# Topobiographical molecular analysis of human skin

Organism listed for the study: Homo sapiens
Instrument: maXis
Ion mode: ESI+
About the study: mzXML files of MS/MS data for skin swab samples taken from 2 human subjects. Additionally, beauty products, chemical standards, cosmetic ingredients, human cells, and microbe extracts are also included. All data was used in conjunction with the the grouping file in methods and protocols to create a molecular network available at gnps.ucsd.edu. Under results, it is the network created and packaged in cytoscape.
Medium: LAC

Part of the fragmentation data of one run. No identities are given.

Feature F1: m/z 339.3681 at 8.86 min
msms = [(97.103, 0.231), (98.113, 0.231), (107.088, 0.236), (108.092, 0.616), (109.103, 0.231), (111.118, 0.500), (114.094, 0.435), (123.116, 0.213), (125.100, 0.204), (125.136, 0.245), (126.141, 0.315), (128.115, 0.301), (129.109, 0.204), (135.120, 0.412), (139.096, 0.245), (139.115, 0.370), (139.149, 0.236), (153.131, 0.231), (156.140, 0.384), (167.148, 0.305), (170.159, 0.329), (177.169, 0.407), (184.176, 0.217), (184.895, 0.245), (191.186, 0.236), (194.199, 0.208), (198.187, 0.204), (205.203, 0.208), (212.208, 0.398), (223.214, 0.264), (268.276, 0.241), (282.274, 0.217), (296.294, 0.301), (303.308, 0.490), (321.316, 1.000), (322.319, 0.588)]

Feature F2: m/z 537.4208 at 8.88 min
msms = [(155.108, 0.111), (235.123, 0.111), (260.824, 0.105), (272.263, 0.143), (282.284, 0.102), (299.242, 0.155), (299.308, 0.093), (369.335, 0.090), (378.213, 0.082), (463.287, 0.125), (521.295, 0.076), (523.477, 0.096), (533.839, 0.134), (534.294, 0.070), (534.349, 0.128), (534.400, 0.114), (535.358, 0.099), (535.408, 0.227), (537.424, 1.000)]

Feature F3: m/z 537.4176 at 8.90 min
msms = [(255.160, 0.131), (299.260, 0.079), (325.929, 0.120), (383.371, 0.117), (387.299, 0.137), (491.336, 0.131), (534.515, 0.073), (535.329, 0.085), (535.397, 0.102), (535.484, 0.076), (537.417, 1.000)]

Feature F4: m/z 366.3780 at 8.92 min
msms = [(98.111, 0.113), (109.104, 0.135), (111.084, 0.103), (112.113, 0.115), (114.091, 0.180), (121.102, 0.111), (123.117, 0.106), (125.136, 0.250), (128.110, 0.103), (139.113, 0.113), (153.127, 0.106), (156.135, 0.106), (163.150, 0.207), (181.153, 0.103), (184.174, 0.099), (191.184, 0.099), (192.959, 0.111), (205.202, 0.139), (210.965, 0.219), (211.217, 0.123), (226.226, 0.185), (240.237, 0.224), (241.234, 0.118), (254.252, 0.113), (282.291, 0.144), (285.141, 0.101), (296.301, 0.209), (298.167, 0.108), (310.315, 0.127), (311.321, 0.111), (331.341, 0.454), (349.355, 0.144), (350.351, 0.118), (364.220, 0.135), (364.260, 0.190), (366.379, 1.000)]

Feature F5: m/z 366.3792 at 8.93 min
msms = [(97.103, 0.110), (109.100, 0.121), (110.013, 0.088), (111.122, 0.106), (128.110, 0.192), (135.117, 0.104), (137.135, 0.094), (139.146, 0.090), (149.142, 0.090), (163.161, 0.090), (170.157, 0.106), (184.072, 0.090), (198.185, 0.086), (205.193, 0.084), (209.192, 0.092), (212.212, 0.115), (223.079, 0.098), (223.210, 0.088), (226.219, 0.098), (240.240, 0.192), (254.259, 0.096), (265.253, 0.092), (269.268, 0.115), (275.274, 0.086), (280.176, 0.094), (284.286, 0.110), (296.312, 0.088), (312.311, 0.088), (324.341, 0.108), (331.301, 0.096), (331.339, 0.448), (332.344, 0.135), (333.353, 0.086), (338.182, 0.110), (349.351, 0.313), (366.378, 1.000)]

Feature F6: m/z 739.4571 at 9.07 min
msms = [(101.064, 0.117), (149.055, 0.173), (198.977, 0.280), (300.269, 0.122), (309.279, 0.130), (311.307, 0.117), (320.818, 0.061), (338.350, 0.084), (424.190, 0.076), (452.278, 0.104), (475.260, 0.183), (497.221, 0.120), (505.777, 0.112), (533.265, 0.076), (551.506, 0.272), (586.291, 0.048), (610.549, 0.104), (640.960, 0.112), (665.393, 0.076), (666.404, 0.089), (666.445, 0.117), (721.425, 0.099), (728.510, 0.115), (734.761, 0.059), (735.565, 0.089), (736.471, 0.099), (736.507, 0.069), (736.547, 0.130), (736.957, 0.079), (737.476, 0.191), (737.510, 0.076), (739.462, 1.000)]

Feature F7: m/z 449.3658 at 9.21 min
msms = [(149.030, 0.061), (155.011, 0.047), (250.178, 0.054), (256.299, 0.050), (262.094, 0.030), (271.070, 0.037), (282.220, 0.048), (289.125, 0.036), (337.244, 0.064), (339.690, 0.061), (342.011, 0.048), (358.311, 0.056), (360.328, 0.050), (381.298, 0.053), (382.305, 0.057), (402.287, 0.043), (431.274, 0.044), (446.351, 0.033), (447.263, 0.051), (447.310, 0.080), (447.393, 0.033), (449.365, 1.000)]

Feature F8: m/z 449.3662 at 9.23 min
msms = [(98.987, 0.101), (185.082, 0.106), (195.218, 0.111), (226.048, 0.106), (264.062, 0.114), (288.152, 0.088), (296.308, 0.096), (337.264, 0.106), (343.005, 0.103), (360.347, 0.121), (372.833, 0.059), (381.304, 0.070), (381.465, 0.168), (405.397, 0.116), (422.394, 0.075), (443.347, 0.049), (447.300, 0.168), (447.360, 0.083), (449.364, 1.000)]

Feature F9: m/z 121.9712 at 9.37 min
msms = [(103.958, 0.544), (105.956, 1.000), (106.067, 0.295), (120.084, 0.249), (121.967, 0.399)]

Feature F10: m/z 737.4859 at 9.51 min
msms = [(145.113, 0.158), (198.978, 0.405), (226.967, 0.167), (229.138, 0.187), (255.132, 0.135), (263.168, 0.151), (281.199, 0.183), (289.291, 0.174), (473.315, 0.209), (475.255, 0.129), (500.887, 0.129), (523.468, 0.215), (535.430, 0.141), (569.339, 0.164), (575.167, 0.135), (639.712, 0.132), (697.839, 0.174), (705.774, 0.170), (714.109, 0.132), (729.767, 0.132), (730.127, 0.164), (733.481, 0.129), (733.568, 0.145), (734.023, 0.257), (734.384, 0.174), (734.482, 0.206), (734.810, 0.161), (735.007, 0.158), (735.176, 0.167), (735.496, 0.363), (735.571, 0.206), (737.481, 1.000)]

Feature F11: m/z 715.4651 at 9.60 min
msms = [(117.964, 0.120), (195.006, 0.440), (222.109, 0.122), (226.952, 0.149), (281.259, 0.128), (371.314, 0.187), (435.268, 0.114), (447.343, 0.128), (475.780, 0.187), (497.288, 0.128), (499.308, 0.117), (503.249, 0.114), (523.281, 0.146), (523.481, 0.376), (524.475, 0.157), (525.495, 0.125), (534.276, 0.140), (535.232, 0.146), (545.463, 0.178), (564.462, 0.157), (647.588, 0.111), (657.368, 0.117), (674.644, 0.128), (690.414, 0.114), (690.680, 0.143), (694.108, 0.140), (697.508, 0.111), (707.148, 0.160), (712.426, 0.134), (712.521, 0.175), (712.580, 0.114), (713.218, 0.137), (713.382, 0.114), (713.455, 0.198), (713.548, 0.137), (715.468, 1.000)]

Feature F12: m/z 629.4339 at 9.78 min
msms = [(227.207, 0.062), (291.881, 0.071), (309.291, 0.075), (311.289, 0.057), (339.808, 0.061), (349.195, 0.057), (355.864, 0.065), (374.317, 0.070), (412.867, 0.056), (515.788, 0.065), (582.469, 0.067), (622.405, 0.067), (624.814, 0.099), (625.540, 0.065), (625.639, 0.054), (626.286, 0.054), (626.514, 0.061), (626.963, 0.057), (627.413, 0.130), (627.458, 0.161), (627.914, 0.225), (629.432, 1.000)]

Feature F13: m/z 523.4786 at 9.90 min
msms = [(109.108, 0.093), (132.987, 0.083), (207.214, 0.097), (209.235, 0.080), (225.232, 0.064), (252.881, 0.064), (424.477, 0.093), (463.449, 0.076), (484.268, 0.093), (505.330, 0.064), (518.080, 0.052), (518.261, 0.064), (519.734, 0.062), (520.405, 0.038), (521.296, 0.058), (521.358, 0.042), (521.549, 0.054), (521.949, 0.125), (523.478, 1.000)]

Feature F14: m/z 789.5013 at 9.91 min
msms = [(109.101, 0.130), (185.041, 0.081), (193.117, 0.104), (199.098, 0.138), (203.053, 0.104), (204.061, 0.156), (243.240, 0.127), (265.005, 0.144), (283.026, 0.533), (284.032, 0.130), (285.041, 0.104), (301.262, 0.115), (307.267, 0.107), (310.283, 0.095), (350.352, 0.112), (401.219, 0.101), (481.275, 0.089), (487.903, 0.115), (507.476, 0.158), (523.471, 0.107), (524.493, 0.095), (527.192, 0.104), (529.459, 0.086), (547.481, 0.130), (550.482, 0.107), (563.260, 0.089), (565.287, 0.233), (566.301, 0.141), (657.470, 0.089), (671.930, 0.121), (721.532, 0.101), (754.472, 0.133), (767.486, 0.158), (786.513, 0.089), (787.449, 0.118), (789.502, 1.000)]

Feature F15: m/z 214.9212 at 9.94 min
msms = [(92.910, 0.092), (95.089, 0.099), (96.930, 0.092), (112.925, 0.175), (123.893, 0.066), (130.939, 0.262), (132.905, 0.184), (140.920, 1.000), (142.063, 0.087), (158.930, 0.694), (159.935, 0.090), (160.119, 0.126), (160.870, 0.078), (162.902, 0.109), (162.922, 0.095), (169.097, 0.131), (170.930, 0.359), (171.123, 0.070), (172.119, 0.087), (172.921, 0.109), (175.936, 0.083), (176.942, 0.294), (181.121, 0.129), (186.136, 0.109), (186.926, 0.476), (189.949, 0.083), (190.956, 0.080), (192.879, 0.075), (193.034, 0.119), (198.043, 0.075), (198.945, 0.306), (199.944, 0.097), (204.935, 0.233), (206.969, 0.080), (209.964, 0.109), (214.923, 0.444)]

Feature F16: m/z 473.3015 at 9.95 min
msms = [(137.073, 0.184), (168.041, 0.167), (182.029, 0.164), (201.012, 0.158), (201.040, 0.175), (214.922, 1.000), (219.061, 0.155), (228.058, 0.155), (232.930, 0.345), (238.895, 0.155), (239.975, 0.158), (280.959, 0.155), (294.923, 0.216), (329.945, 0.158), (333.106, 0.155), (345.884, 0.195), (349.214, 0.167), (362.207, 0.167), (362.898, 0.391), (366.710, 0.158), (375.850, 0.155), (380.903, 0.210), (382.947, 0.193), (400.956, 0.230), (426.052, 0.164), (426.896, 0.158), (430.212, 0.256), (430.345, 0.201), (430.703, 0.279), (439.707, 0.158), (453.217, 0.595), (453.709, 0.253), (456.242, 0.190), (458.859, 0.236), (463.228, 0.207), (473.302, 0.172)]
